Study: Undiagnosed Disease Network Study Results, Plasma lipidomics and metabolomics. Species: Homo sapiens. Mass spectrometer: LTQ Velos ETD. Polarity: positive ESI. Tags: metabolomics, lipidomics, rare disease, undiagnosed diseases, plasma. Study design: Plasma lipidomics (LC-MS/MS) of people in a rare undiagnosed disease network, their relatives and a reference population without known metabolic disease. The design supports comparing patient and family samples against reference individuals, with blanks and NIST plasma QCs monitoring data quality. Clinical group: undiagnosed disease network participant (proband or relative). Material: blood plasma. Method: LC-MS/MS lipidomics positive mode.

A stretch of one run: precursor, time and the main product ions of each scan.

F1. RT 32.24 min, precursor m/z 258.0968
strong (>30%): 240.189 241.212
medium (5-30%): 74.098 91.123 114.120 126.073 135.045 137.134 139.047 145.106 155.971 157.146 198.048 199.090 200.249 201.169 213.112 216.112 223.982 226.239 229.266 230.128

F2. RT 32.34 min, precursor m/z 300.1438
strong (>30%): 240.022 253.933 282.178 283.280
medium (5-30%): 110.975 113.039 137.135 151.840 168.171 168.871 183.784 185.952 210.833 216.101 241.280 268.188 277.079
weak (<5%): 106.090

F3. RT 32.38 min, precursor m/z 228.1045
strong (>30%): 167.952 169.974 186.972 210.169 211.179
medium (5-30%): 128.117 169.129 182.194 185.973 188.005 191.211 193.116 204.137 205.014
weak (<5%): 86.056 109.126 148.064 164.013 165.036 170.833 175.109 184.025

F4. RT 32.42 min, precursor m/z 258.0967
strong (>30%): 198.200 240.103 241.063
medium (5-30%): 97.021 98.050 128.042 138.953 167.896 172.145 190.035 197.156 198.977 199.988 201.176 202.093 210.191 211.983 213.172 216.153 217.944 222.053 226.190

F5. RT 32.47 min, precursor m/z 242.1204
strong (>30%): 181.958
medium (5-30%): 182.875 200.041 224.170 225.143
weak (<5%): 98.021 105.993 111.018 139.912 149.010 156.188 163.865 165.871 169.156 181.122 194.033 196.097 198.857 206.106 212.836 222.946 225.798

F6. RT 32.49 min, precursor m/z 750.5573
strong (>30%): 690.432 692.432 714.441 715.556 732.524 733.450
medium (5-30%): 403.132 429.248 582.117 614.238 615.211 626.631 663.491 676.352 689.738 691.307 704.530 705.361 709.248 713.612 731.784 742.241

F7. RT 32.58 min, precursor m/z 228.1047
strong (>30%): 167.942 170.022 185.992 186.963 209.980 211.177
medium (5-30%): 107.939 109.108 125.844 138.094 152.046 156.112 169.019 182.011 187.913 204.194
weak (<5%): 88.022 110.041 184.147 199.195 200.180 205.098

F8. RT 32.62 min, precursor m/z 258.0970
strong (>30%): 240.219 241.192
medium (5-30%): 125.080 143.093 170.187 189.978 199.244 212.217 213.166 218.015 223.204 230.258 239.294
weak (<5%): 106.131 121.035 170.974 177.200 180.132 182.146 204.259 217.197 242.022

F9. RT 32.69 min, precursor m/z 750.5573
strong (>30%): 663.376 690.377 692.293 714.356 715.563 732.408 733.417
medium (5-30%): 528.340 564.928 592.736 607.321 614.220 620.403 633.046 664.674 665.400 673.488 676.637 687.279 691.182 706.675 734.149

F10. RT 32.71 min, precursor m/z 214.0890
strong (>30%): 195.996 197.126
medium (5-30%): 114.074 123.044 136.897 138.102 139.047 154.062 156.133 157.938 168.063 169.166 170.214 172.155 178.059 179.105
weak (<5%): 95.106 112.106 127.075 141.023 154.996 186.236

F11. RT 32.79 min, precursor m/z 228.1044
strong (>30%): 168.038 169.190 169.997 186.205 186.967 210.181 211.133
medium (5-30%): 112.081 124.101 128.023 166.023 167.139 175.162 182.127 183.075 188.048 193.186 203.932
weak (<5%): 121.086 164.952 171.205 206.088

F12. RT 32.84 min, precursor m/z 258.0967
strong (>30%): 198.991 240.212 241.090
medium (5-30%): 98.047 105.122 123.096 128.098 137.955 153.164 167.941 189.881 197.153 198.141 201.161 213.267 216.074 218.050 223.255
weak (<5%): 122.143 140.981 182.114 222.228
